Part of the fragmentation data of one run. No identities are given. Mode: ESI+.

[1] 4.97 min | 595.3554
123.0814	999
125.0970	976
593.2987	930
593.3285	704
155.1414	635
227.0130	590
365.1318	590
249.0903	567
193.0771	545
205.1590	545
353.1917	545
121.0926	522
139.0330	522
171.0985	522
279.1604	522
407.1893	522
412.2731	522
584.9642	522
265.1173	500
312.1261	500
312.1577	500
359.2217	500
360.2549	500
421.2226	500
447.2209	500
107.0196	477
233.1954	477
235.1365	477

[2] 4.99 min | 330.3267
294.2791	999
149.0595	801
295.2809	266
264.2692	155
105.0325	116
312.2908	102
211.2048	70
150.0632	65
292.2576	53
282.2867	45
249.2536	44
266.2794	43
313.2973	43

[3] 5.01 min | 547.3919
387.2392	999
529.3364	611
359.2447	363
388.2424	226
511.3250	221
369.2287	219
245.1390	211
227.1331	201
371.2386	189
337.1019	186
530.3409	181
545.3422	162
370.2249	127
97.1010	124
360.2503	124
338.1096	109
125.0968	104
228.1294	97
217.1455	87
267.1252	82
389.2367	80
492.3745	80
509.4117	77
512.3267	77
528.3521	77
545.2928	77
285.2126	75
191.1180	72

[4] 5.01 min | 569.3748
567.3469	999
566.3754	828
119.0847	656
333.1973	609
337.1052	609
437.2311	453
555.3063	453
271.1795	437
519.3725	421
123.0785	406
448.7699	406
227.1342	390
307.1585	390
375.1921	390
553.2963	390
213.1203	375
298.1313	375
384.2162	375
418.1437	375
133.0827	359
197.1178	359
176.9763	343
225.1448	343
245.1401	343
325.1971	343
411.2851	343
553.3870	343
109.1093	328

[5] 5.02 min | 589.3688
401.2172	999
571.3112	617
553.3000	492
227.1277	491
415.2318	462
383.2046	438
213.1130	268
397.2222	219
402.2201	219
535.2898	176
554.3020	156
572.3149	156
416.2363	117
384.2092	99
125.0967	90
398.2233	69
139.0747	67
228.1319	67
97.1013	65
417.2386	64
555.3076	58
536.2952	54
171.1007	53
573.3167	50
189.1148	48
157.0870	46
385.2103	46
153.0901	44

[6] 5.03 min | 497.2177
261.1114	999
495.2940	655
495.2425	622
269.1845	540
447.3094	524
441.2892	475
184.0951	459
259.1912	459
283.1671	459
301.1481	426
476.2775	426
235.0390	410
279.1239	410
320.2004	410
375.1303	410
163.1112	393
209.1451	393
371.2281	393
482.2797	393
305.2032	377
384.0666	377
95.0483	360
135.0443	360
262.1156	360
277.1676	360
327.1826	360
341.1123	360
375.2073	360

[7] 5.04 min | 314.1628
149.0596	999
105.0317	257
106.0357	114
277.2155	114
141.1273	111
150.0663	103
153.0929	103
121.0992	101
279.1940	96
133.1010	93
295.1918	88
312.3288	86
279.2435	76
281.2186	76
297.2017	76
157.1538	71
306.1522	68
125.0605	66
299.2205	66
100.0493	63
111.1245	61
145.0370	61
149.1458	61
161.0988	61
237.2235	61
124.0775	58
125.0961	58
136.9568	58

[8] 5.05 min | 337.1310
335.2169	999
205.1173	660
127.1122	500
319.2219	482
171.1324	446
207.0650	446
332.2151	446
121.0708	428
134.0846	428
150.9870	428
212.0432	428
279.1140	428
308.1383	428
165.0263	410
203.1790	410
244.0440	410
99.0852	393
105.0685	393
235.1885	393
303.1713	393
306.1801	393
151.1190	375
155.1093	375
185.1811	375
195.0381	375
217.1591	375
224.0125	375
313.0508	375

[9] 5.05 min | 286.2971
268.2640	999
269.2672	219
238.2517	152
250.2536	74
197.1924	58

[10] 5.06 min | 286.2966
268.2633	999
269.2680	348
238.2529	201
250.2503	115
284.2997	63
235.2068	50
235.1275	48
271.2025	47
273.1639	47
94.0662	45
165.1643	45
274.1572	45
120.9942	43
137.0999	43
167.1479	43
239.2598	43
109.0984	41
119.0839	41
176.0649	41
284.0952	41

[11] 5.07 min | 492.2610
149.0610	999
193.0868	655
341.1008	511
117.0896	419
265.1093	218
105.0338	215
150.0633	194
342.1058	174
475.1975	140
489.2852	106
194.0883	102
204.0756	95
109.0967	92
352.1540	92
399.1392	92
191.1152	89
266.1058	89
475.3452	85
163.1164	82
168.0771	82
185.1271	82
219.1413	82
321.6609	82
353.1172	82
361.1804	82
405.2311	82
161.0736	78
107.0793	75

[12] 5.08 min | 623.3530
209.0761	999
621.3335	816
621.3734	799
303.1192	699
365.1363	566
621.2998	549
606.3625	516
95.0444	500
105.0705	500
362.1632	466
382.2063	450
127.1166	433
179.0026	433
620.3909	433
153.9698	416
169.0915	416
233.0770	416
285.1147	416
338.1193	416
91.0555	400
211.0639	400
219.0764	400
229.1900	400
231.1204	400
279.1870	400
452.2383	400
607.3372	400
171.1141	383

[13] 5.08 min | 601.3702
365.1350	999
583.3153	523
261.1070	270
413.2142	270
227.1279	258
584.3180	250
397.2239	206
599.3548	202
415.2233	186
123.0828	155
601.3716	139
228.1352	135
375.2249	123
397.4046	123
155.0077	119
494.2376	115
239.1350	111
243.1176	107
155.0894	103
217.1385	99
285.0341	99
329.0589	99
567.3882	99
168.0951	95
228.9072	95
333.2376	95
291.1149	91
121.0620	87

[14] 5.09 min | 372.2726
356.2130	999
357.2164	350
340.1814	157
254.2458	138
341.1857	122
235.1237	103
329.1962	81
255.2580	60
370.2965	59
358.2204	57
189.0401	56
277.2139	54
370.2305	53
284.1441	48
330.2032	48
356.1685	48
313.1679	44
252.1560	42
289.0797	41
311.1468	41

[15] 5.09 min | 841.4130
105.0685	999
601.2535	958
339.1957	833
143.0862	791
279.1788	791
117.0709	708
346.2132	708
157.0986	666
340.1975	646
839.4906	646
421.1410	625
421.2022	604
141.0706	583
378.0316	583
497.2877	583
499.2315	583
133.1056	562
155.0869	562
520.2878	562
185.1378	541
201.1351	541
241.0820	520
189.0702	500
209.1142	500
251.1121	500
283.1274	500
351.2104	500
457.2795	500

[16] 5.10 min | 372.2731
356.2121	999
357.2150	263
235.1217	184
254.2477	143
340.1783	122
358.2191	82
370.2906	67
341.1857	58
241.0913	56
221.1205	53
344.1962	53
284.1464	52
329.2078	49
236.1240	47
312.1590	47
171.0997	46
195.1518	44
197.1287	44
244.1168	44
263.0808	43
246.0715	41

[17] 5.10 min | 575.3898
387.2373	999
557.3302	962
415.2339	624
227.1277	602
369.2273	435
539.3219	375
245.1373	240
388.2415	240
337.1067	227
558.3363	224
125.0961	156
365.1362	149
370.2279	146
397.2175	146
540.3313	143
261.1091	132
416.2342	131
107.0841	117
555.3525	115
399.2268	113
97.1013	97
246.1358	97
455.2613	93
171.1006	90
153.0888	85
398.2208	85
228.1298	75
313.2010	72

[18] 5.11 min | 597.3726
595.3392	999
371.2422	258
229.0937	220
560.3403	220
227.1270	215
409.2222	204
108.0876	177
561.3677	166
245.1398	161
247.1078	161
245.1678	156
131.0884	150
578.3307	150
472.7865	140
237.0856	134
278.0984	134
291.1623	134
399.1781	134
560.0854	134
127.0359	129
353.1917	129
411.2484	129
421.2336	129
539.3474	129
594.3290	129
107.0494	123
169.1018	123
211.0940	123

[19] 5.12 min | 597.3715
595.3452	999
241.1005	157
107.0854	140
143.1064	140
395.2043	140
429.1100	140
594.4416	123
428.2249	113
561.3484	113
171.1011	109
365.1279	106
297.1398	103
594.4028	103
194.0839	99
227.1279	99
290.1116	99
377.2733	99
125.0960	92
399.2377	92
122.1120	89
179.0052	86
184.1085	86
244.1509	86
285.2053	86
209.0473	82
227.0759	82
263.0850	82
372.1939	82

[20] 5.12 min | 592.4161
387.2369	999
369.2262	645
415.2361	594
227.1289	573
557.3298	542
539.3189	453
558.3383	360
575.3372	271
97.1006	261
540.3260	233
389.2388	223
388.2363	220
559.3442	199
125.0939	196
416.2370	196
556.3574	196
417.2494	192
399.2365	185
246.1436	175
555.3353	175
228.1300	172
245.1369	158
589.3741	158
171.1046	134
179.1116	127
590.3719	124
107.0857	117
366.1395	117

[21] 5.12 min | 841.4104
541.2374	999
213.1207	652
91.0517	638
131.0837	514
129.0674	500
221.1337	485
279.1703	485
781.3311	458
265.1691	430
407.2344	430
426.2441	416
602.2717	402
838.3968	402
396.7468	388
482.2294	388
233.1044	375
453.2620	375
646.7728	375
393.1631	361
839.4564	361
109.1028	347
134.0774	347
265.0803	347
351.2141	347
471.2358	347
483.2624	347
517.2808	347
145.0944	333

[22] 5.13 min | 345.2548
163.0745	999
105.0338	492
106.0355	263
164.0783	247
129.0558	144
181.1577	141
311.2415	113
199.1707	110
179.0824	88
193.0605	85
252.2317	85
262.0959	81
111.0092	78
191.1109	78
225.1148	78
240.2206	78
233.1408	75
267.2094	75
215.1450	72
191.1453	69
255.1006	69
283.2110	69
291.1978	69
343.2489	69
103.0525	66
111.0449	66
119.0859	66
131.0924	66

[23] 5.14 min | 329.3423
268.2634	999
149.0596	308
269.2653	231
105.0322	67
291.1996	59
121.1035	55
270.2733	54
279.2282	41

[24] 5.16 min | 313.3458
149.0596	999
268.2643	452
105.0344	239
279.2315	219
294.2798	194
295.2245	134
150.0599	89
269.2665	85
294.1794	72
261.2180	70
165.0901	65
224.1761	65
135.0817	60
162.0971	60
165.1342	60
295.2746	60
125.0972	57
149.1416	57
183.1028	57
214.1518	57
227.1239	57
241.1469	57
304.8629	57
311.2175	57
145.1017	55
181.0540	55
191.1316	55
293.1708	55

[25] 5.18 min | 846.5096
415.2120	999
437.1937	471
119.0851	400
416.2147	287
432.2381	272
135.0811	193
433.2425	99
281.1389	70
107.0849	61
438.1977	45
434.1825	40

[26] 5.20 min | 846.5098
415.2131	999
437.1936	733
119.0851	381
416.2162	352
432.2392	348
135.0804	150
107.0853	149
120.0879	115
281.1382	104
433.2461	96
129.0555	66
434.2411	61
417.2185	59
435.2782	42

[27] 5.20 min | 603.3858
415.2328	999
227.1276	419
567.3159	361
585.3265	346
397.2216	338
416.2357	173
586.3286	119
568.3201	101
228.1293	97
398.2263	90
125.0960	89
549.3056	76
153.0905	71
107.0868	53
365.1359	51
97.1004	50

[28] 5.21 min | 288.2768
106.0862	999
227.2012	392
270.2401	62
228.2043	51

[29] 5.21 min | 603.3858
415.2327	999
227.1277	516
397.2239	438
585.3275	390
567.3179	283
416.2374	255
568.3212	162
365.1337	156
549.3046	116
586.3307	113
398.2264	106
125.0962	88
97.1008	81
366.1447	81
228.1318	77
550.3107	70
107.0858	69
587.3347	69
135.0793	67
261.1105	65
153.0908	53
601.3478	49

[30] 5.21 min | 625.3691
337.1075	999
227.1717	231
450.2532	215
568.3167	190
399.2244	179
616.2921	154
485.7524	149
623.3093	149
285.1112	143
229.0726	138
587.3677	138
280.1677	133
575.3530	133
621.3715	133
129.0290	128
257.1050	128
417.2267	128
131.0833	123
135.0832	123
315.1506	123
387.2133	123
418.2347	123
122.0571	118
193.0666	118
264.1631	118
366.1466	118
415.2418	118
499.2269	118

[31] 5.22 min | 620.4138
415.2334	999
227.1302	720
567.3195	688
585.3239	547
397.2212	385
125.0961	367
365.1342	247
335.2194	233
586.3364	212
603.3428	208
416.2325	201
337.1037	184
97.1022	166
617.3705	162
379.2214	138
337.2335	134
599.3427	134
211.0972	131
213.1114	131
245.1439	127
429.2487	124
568.3162	124
153.0928	120
310.2346	117
398.2261	117
338.1053	113
229.0425	109
604.3312	109

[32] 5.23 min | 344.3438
163.0757	999
308.2959	925
105.0327	374
278.2845	201
326.3075	198
309.2980	187
164.0779	96
120.0817	60
310.2944	59
242.2477	54
279.2871	43
95.0858	42
107.0862	41
291.2681	41

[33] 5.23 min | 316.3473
149.0596	999
105.0326	380
106.0862	174
150.0643	156
269.2642	103
314.3002	95
133.0138	71
184.1301	71
200.8533	71
222.0320	69
163.1518	66
109.0966	63
173.1304	63
272.8254	63
151.0627	61
268.2668	61
273.1638	61
299.2616	61
309.1057	61
204.1181	58
187.1587	55
279.1936	55
279.2202	55
284.1923	55
314.6638	55
181.0514	53
243.2199	53
255.0403	53

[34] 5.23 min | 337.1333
335.2201	999
259.1668	99
195.1034	72
227.1778	69
150.0601	67
167.1350	64
288.1644	64
294.1282	64
133.1087	61
239.9628	61
218.1123	59
294.2544	59
152.0761	56
297.1399	56
315.1578	56
335.3169	56
211.0962	53
235.0451	53
334.2438	53
109.0509	51
119.0925	51
175.0848	51
180.0415	51
199.0568	51
236.1345	51
311.1399	51
312.0243	51
334.9456	51

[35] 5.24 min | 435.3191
417.2759	999
433.2609	566
418.2818	488
121.0394	455
121.0620	411
275.2478	311
211.1337	300
291.1522	300
334.1711	300
183.1413	289
107.0813	277
159.1189	277
208.1400	277
237.0673	277
320.1648	277
352.1650	277
175.1085	266
295.2374	266
95.0851	255
97.0630	255
122.0446	255
165.0901	255
166.0725	255
185.1161	255
380.0909	255
387.2173	255
169.0217	244
202.0780	244

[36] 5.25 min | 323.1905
321.1098	999
176.0839	384
321.2044	358
177.0894	264
151.0756	224
107.0490	219
243.1004	212
185.0970	200
259.1671	172
133.0651	165
281.1194	141
189.0925	112
105.0691	103
115.0547	102
136.0531	102
147.0804	102
269.1190	98
308.1401	93
131.0865	91
171.0792	86
219.0802	86
131.0476	84
216.1120	84
230.1302	81
105.0314	79
217.1210	79
229.1219	79
157.0647	78

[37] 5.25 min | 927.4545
924.0165	999
923.0080	780
365.2063	629
377.1544	575
567.2692	575
217.0981	534
925.0119	534
129.0697	520
867.3849	520
218.1055	479
205.1047	451
227.1340	451
366.2098	451
447.2185	451
247.1453	424
607.7830	424
688.2917	424
687.2905	397
507.2368	383
179.0859	369
666.2833	369
184.1301	356
248.9286	356
425.2332	356
130.0791	342
182.1102	342
259.1270	342
271.1727	342

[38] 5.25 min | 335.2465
149.0633	999
150.0635	666
317.2064	602
107.0833	491
333.2119	412
148.8836	396
261.2243	396
290.2132	396
242.1203	381
278.1348	381
295.1963	381
134.0983	365
245.0682	365
163.1416	349
171.1089	349
255.1165	349
300.1530	349
323.1599	349
151.0627	333
215.1304	333
280.2350	333
316.1962	333
107.0400	317
107.0566	317
252.0833	317
279.2301	317
317.0630	317
319.2289	317

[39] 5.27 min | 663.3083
321.1094	999
365.1362	612
321.2029	243
366.1414	188
186.1374	173
322.1155	173
228.1318	147
661.3731	140
353.2030	133
231.1205	103
307.1479	103
660.3789	103
96.0511	100
197.1372	100
333.1724	100
338.1115	100
343.8755	100
609.4150	100
165.0901	96
504.2417	96
443.2106	92
254.9578	88
289.1643	88
462.1520	88
109.0987	85
349.2014	85
353.1395	85
359.6817	85

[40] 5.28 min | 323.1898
321.1103	999
321.2050	215
285.2807	157
133.0597	101
195.1269	88
136.0857	82
321.1662	77
165.1285	72
170.0858	72
151.0774	66
165.0161	66
245.1897	66
265.1886	66
293.1436	66
304.1967	66
207.0954	64
263.1948	64
321.2521	64
177.1270	61
195.0852	61
203.1081	61
215.0985	61
245.1617	61
248.1593	61
158.0549	58
176.0812	58
269.1859	58
194.0730	56

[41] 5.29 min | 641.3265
639.3681	999
119.0870	874
129.0729	833
143.0850	812
157.1004	708
199.1487	708
227.1258	687
331.1881	687
419.0833	687
192.0950	666
175.1533	645
623.3423	624
639.2581	604
95.0502	583
240.1693	562
206.1194	541
323.1102	541
233.1987	520
312.2141	520
389.2428	520
561.2781	520
155.1044	500
192.0399	500
200.1664	500
419.2299	500
463.2898	500
95.0830	479
183.1011	479

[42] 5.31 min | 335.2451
149.0606	999
333.2021	362
105.0345	336
150.0660	284
273.2251	233
220.9905	224
204.0954	215
189.0948	207
156.1088	198
173.1252	198
333.1671	198
172.9840	189
197.1540	189
198.1490	189
221.1131	189
320.1969	189
258.1615	181
274.0287	181
276.2085	181
109.0614	172
319.1802	172
117.0725	164
257.0988	164
273.0988	164
277.2140	164
290.2133	164
312.2070	164
316.1540	164

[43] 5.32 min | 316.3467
149.0600	999
150.0631	239
255.2327	178
105.0341	151
106.0846	119
106.0356	68

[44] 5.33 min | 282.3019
264.2676	999
252.2713	919
253.2707	519
247.2392	466
112.1180	400
109.1028	386
163.0767	373
235.2432	333
95.0870	320
170.1505	320
124.0907	306
167.0835	306
239.1995	306
267.0897	306
105.0328	293
193.1488	293
196.2003	293
211.2030	293
237.1866	293
98.9565	280
163.1111	280
165.1616	280
174.0760	280
191.1013	280
207.1372	280
239.1657	280
243.0989	280
280.2010	280

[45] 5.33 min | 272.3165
254.1266	999
153.0190	963
262.1667	963
189.1686	892
219.1647	892
246.1931	892
108.0442	821
123.1159	785
161.1290	785
170.1194	785
213.1433	785
245.0744	785
226.1660	713
235.2066	713
269.1010	713
178.9972	678
255.1577	678
256.2387	678

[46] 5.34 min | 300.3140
282.2794	999
283.2822	186
252.2693	113
257.2438	88
211.2019	53
109.1007	46
281.2139	41

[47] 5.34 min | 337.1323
335.2185	999
335.1843	143
165.1325	97
251.1152	90
167.1092	87
207.1429	87
315.0518	83
229.0696	80
257.2394	80
335.1275	80
185.0809	77
235.1304	77
239.1595	77
245.1896	73
251.2349	73
305.0745	73
124.9115	70
159.0787	70
209.1220	70
133.0986	67
146.0996	67
168.9803	67
183.1009	67
184.0572	67
217.0711	67
151.0969	63
201.1322	63
280.2576	63

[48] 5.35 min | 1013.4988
533.2513	999
365.1697	949
653.2997	875
331.2095	849
713.3091	799
696.2885	774
773.3364	724
292.1707	674
165.0850	649
169.0966	649
452.0395	649
129.0720	624
207.1159	624
219.0470	624
367.1937	624
409.2309	624
522.6940	624
894.3943	624
223.1146	599
319.1658	599
324.2366	599
389.0934	599
595.3532	599
171.1126	574
199.1184	574
278.2509	574
289.1912	574
300.1220	574

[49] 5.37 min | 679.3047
365.1353	999
337.1049	525
366.1372	239
338.1091	176
367.1425	78
149.0569	51
365.2330	49
227.0519	48
363.2096	44
351.2551	41
362.2047	41
471.2487	41

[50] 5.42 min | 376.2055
149.0598	999
105.0335	240
150.0635	149

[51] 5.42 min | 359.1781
149.0597	999
105.0332	520
163.0764	243
150.0632	99
164.0797	42

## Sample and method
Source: Homo sapiens
Instrument: maXis
Preparation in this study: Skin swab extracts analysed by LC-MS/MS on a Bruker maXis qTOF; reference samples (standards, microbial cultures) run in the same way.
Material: skin swab
Data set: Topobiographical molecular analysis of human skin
